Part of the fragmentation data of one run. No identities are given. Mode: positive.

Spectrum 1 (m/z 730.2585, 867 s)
(134.983,14%)
(184.075,100%)
(185.084,8%)
(239.096,7%)
(263.243,6%)
(356.067,5%)
(359.025,6%)
(360.020,6%)
(429.087,7%)
(598.496,6%)
(617.443,12%)
(618.455,6%)
(619.472,13%)
(620.474,7%)

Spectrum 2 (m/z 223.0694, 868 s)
(119.088,16%)
(130.943,19%)
(132.945,17%)
(133.953,21%)
(137.960,19%)
(140.953,22%)
(155.013,19%)
(155.977,56%)
(164.947,20%)
(171.025,27%)
(191.002,100%)
(194.993,16%)
(207.035,64%)
(209.012,35%)

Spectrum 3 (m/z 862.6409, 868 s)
(252.270,11%)
(264.269,100%)
(265.273,16%)
(266.278,3%)
(282.280,13%)
(283.281,3%)
(490.498,4%)
(502.496,7%)
(520.509,31%)
(521.507,11%)
(844.616,3%)
(845.605,4%)

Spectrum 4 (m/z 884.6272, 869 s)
(106.105,48%)
(190.900,37%)
(305.978,85%)
(306.979,37%)
(341.303,35%)
(627.535,100%)
(882.498,41%)

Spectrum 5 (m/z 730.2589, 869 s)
(134.982,14%)
(184.076,100%)
(185.072,12%)
(233.178,5%)
(335.255,5%)
(595.476,7%)
(596.483,5%)
(617.453,28%)
(618.455,14%)
(619.465,22%)
(620.462,10%)

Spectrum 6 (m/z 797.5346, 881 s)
(155.112,5%)
(184.074,100%)
(185.079,5%)
(186.080,5%)
(190.907,7%)
(519.288,46%)
(520.294,13%)

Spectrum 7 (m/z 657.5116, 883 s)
(146.912,7%)
(155.151,6%)
(237.115,6%)
(375.254,9%)
(401.269,100%)
(402.269,13%)
(657.505,80%)

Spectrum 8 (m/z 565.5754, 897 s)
(107.090,3%)
(205.207,3%)
(281.293,10%)
(282.156,3%)
(282.281,90%)
(283.284,27%)
(284.292,4%)
(299.302,11%)
(309.328,12%)
(310.311,100%)
(311.313,15%)
(312.318,4%)
(327.334,13%)
(328.336,5%)

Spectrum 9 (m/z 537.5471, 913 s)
(281.296,14%)
(282.280,100%)
(283.283,20%)
(299.306,11%)

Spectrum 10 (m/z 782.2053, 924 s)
(184.075,100%)
(223.064,6%)
(225.041,6%)
(225.062,4%)
(285.008,9%)
(299.065,9%)
(301.056,9%)
(345.976,5%)
(355.079,7%)
(357.070,19%)
(358.069,9%)
(359.032,5%)
(361.025,11%)
(372.098,5%)

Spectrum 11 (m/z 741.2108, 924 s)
(167.056,37%)
(184.073,10%)
(225.044,24%)
(239.097,26%)
(281.050,22%)
(285.012,12%)
(299.062,100%)
(300.061,34%)
(344.979,11%)
(355.071,26%)
(359.028,51%)
(360.031,19%)
(415.028,16%)
(416.039,10%)

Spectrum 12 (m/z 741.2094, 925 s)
(149.046,15%)
(167.057,39%)
(225.044,27%)
(239.097,30%)
(281.052,16%)
(285.010,12%)
(299.062,100%)
(300.063,21%)
(301.061,13%)
(344.978,21%)
(355.070,18%)
(359.028,69%)
(360.028,20%)
(415.037,19%)

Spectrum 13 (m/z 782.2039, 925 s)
(184.075,100%)
(223.065,18%)
(225.053,23%)
(299.060,25%)
(300.065,28%)
(301.061,24%)
(355.068,21%)
(356.073,44%)
(357.068,47%)
(358.072,27%)
(360.030,22%)
(361.026,25%)
(373.103,22%)
(374.098,18%)

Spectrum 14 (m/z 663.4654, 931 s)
(383.140,13%)
(439.201,30%)
(440.206,10%)
(479.220,13%)
(495.267,100%)
(496.270,45%)
(497.258,7%)
(535.296,9%)
(551.277,10%)
(551.329,36%)
(552.337,19%)
(607.384,25%)
(608.391,9%)
(647.423,7%)

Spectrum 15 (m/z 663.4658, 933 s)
(327.074,4%)
(383.139,11%)
(439.203,38%)
(440.209,10%)
(441.214,4%)
(495.266,100%)
(496.269,31%)
(497.276,9%)
(551.323,45%)
(552.334,17%)
(553.334,6%)
(607.392,24%)
(608.392,16%)
(663.462,5%)

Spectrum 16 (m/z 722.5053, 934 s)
(149.001,11%)
(439.205,28%)
(440.203,6%)
(495.266,100%)
(496.270,36%)
(549.485,6%)
(551.323,99%)
(552.331,53%)
(553.338,7%)
(607.393,90%)
(608.390,30%)
(663.453,32%)
(664.461,13%)
(685.438,38%)

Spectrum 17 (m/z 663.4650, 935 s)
(383.142,12%)
(439.205,36%)
(440.207,12%)
(495.266,100%)
(496.269,32%)
(497.271,4%)
(551.328,53%)
(552.332,21%)
(607.392,25%)
(608.389,9%)

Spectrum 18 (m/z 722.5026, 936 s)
(439.204,29%)
(440.211,5%)
(495.265,100%)
(496.271,30%)
(497.278,6%)
(551.329,93%)
(552.331,39%)
(553.332,9%)
(607.392,72%)
(608.394,26%)
(609.397,10%)
(663.455,34%)
(664.458,22%)
(685.440,35%)

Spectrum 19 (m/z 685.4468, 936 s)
(95.089,62%)
(169.024,70%)
(184.076,95%)
(243.212,59%)
(263.239,57%)
(313.277,55%)
(497.264,68%)
(571.420,59%)
(571.466,79%)
(572.468,100%)
(573.478,60%)
(575.506,89%)

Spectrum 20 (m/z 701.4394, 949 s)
(134.983,6%)
(161.134,8%)
(184.074,20%)
(263.178,5%)
(335.244,5%)
(495.271,6%)
(571.466,7%)
(573.477,9%)
(575.505,6%)
(576.501,6%)
(593.455,8%)
(701.431,100%)

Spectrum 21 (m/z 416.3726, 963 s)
(95.083,6%)
(116.077,6%)
(117.054,6%)
(119.085,11%)
(135.080,6%)
(149.059,6%)
(150.066,26%)
(151.076,100%)
(152.083,20%)
(177.090,10%)
(191.108,40%)
(205.122,11%)
(416.368,18%)

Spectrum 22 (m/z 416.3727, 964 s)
(119.086,6%)
(123.081,4%)
(150.069,18%)
(151.077,100%)
(152.084,13%)
(153.082,3%)
(164.086,5%)
(177.093,11%)
(191.109,28%)
(205.127,3%)

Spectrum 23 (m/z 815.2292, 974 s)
(167.057,43%)
(225.045,24%)
(239.097,85%)
(281.051,13%)
(285.009,40%)
(299.063,97%)
(300.064,16%)
(344.976,17%)
(355.071,100%)
(356.073,29%)
(357.062,18%)
(359.028,35%)
(360.050,14%)
(415.037,20%)

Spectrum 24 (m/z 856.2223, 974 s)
(223.067,29%)
(285.012,38%)
(299.066,35%)
(300.062,37%)
(301.059,39%)
(355.071,86%)
(356.073,80%)
(357.068,100%)
(358.070,40%)
(359.031,40%)
(360.033,31%)
(361.031,45%)
(371.107,27%)
(431.082,25%)

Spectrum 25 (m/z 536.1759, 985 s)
(149.043,19%)
(167.056,46%)
(225.041,11%)
(239.097,11%)
(281.042,8%)
(282.279,54%)
(299.064,100%)
(299.305,19%)
(300.063,22%)
(301.054,10%)
(318.796,8%)
(336.802,10%)
(344.980,17%)
(426.804,8%)

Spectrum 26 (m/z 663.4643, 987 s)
(79.058,6%)
(323.156,6%)
(383.142,9%)
(439.206,51%)
(440.210,12%)
(495.264,100%)
(496.275,22%)
(551.329,53%)
(552.336,19%)
(607.394,16%)
(608.335,8%)
(608.379,9%)
(609.403,6%)
(661.517,6%)

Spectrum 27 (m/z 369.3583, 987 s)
(95.086,30%)
(105.072,38%)
(107.089,20%)
(109.102,50%)
(119.087,33%)
(121.103,22%)
(133.103,20%)
(135.118,38%)
(145.103,18%)
(147.118,100%)
(149.133,25%)
(161.134,63%)
(175.148,26%)
(215.179,19%)

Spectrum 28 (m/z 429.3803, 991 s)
(135.081,6%)
(137.099,9%)
(149.097,14%)
(163.115,14%)
(164.087,18%)
(165.093,100%)
(166.099,12%)
(175.111,7%)
(177.092,17%)
(177.127,5%)
(191.108,21%)
(205.123,14%)
(219.141,7%)
(429.375,10%)

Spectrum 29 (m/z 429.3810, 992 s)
(135.082,4%)
(149.097,8%)
(163.113,10%)
(164.084,13%)
(165.092,100%)
(166.093,9%)
(175.112,5%)
(177.091,17%)
(191.107,14%)
(192.109,3%)
(201.126,4%)
(205.123,14%)
(219.139,9%)
(233.152,3%)

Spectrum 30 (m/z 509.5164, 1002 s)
(211.103,8%)
(226.215,6%)
(253.261,6%)
(254.248,64%)
(255.254,12%)
(267.117,5%)
(271.273,14%)
(281.296,12%)
(282.280,100%)
(283.079,7%)
(283.285,16%)
(284.280,7%)
(299.312,7%)
(310.312,10%)

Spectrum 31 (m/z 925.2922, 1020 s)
(223.067,32%)
(239.101,13%)
(285.019,17%)
(299.070,45%)
(355.077,100%)
(356.078,32%)
(357.075,25%)
(359.035,42%)
(360.035,13%)
(371.110,34%)
(372.112,14%)
(429.095,40%)
(430.100,16%)
(445.134,13%)

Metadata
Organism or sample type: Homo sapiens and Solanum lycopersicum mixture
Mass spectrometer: maXis
Sample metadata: extract: 70/30 methanol/water, SPE Oasis HLB; material: mixture of human serum (NIST SRM 1950), human fecal extracts and tomato seedling extract; serum percent: 100
Data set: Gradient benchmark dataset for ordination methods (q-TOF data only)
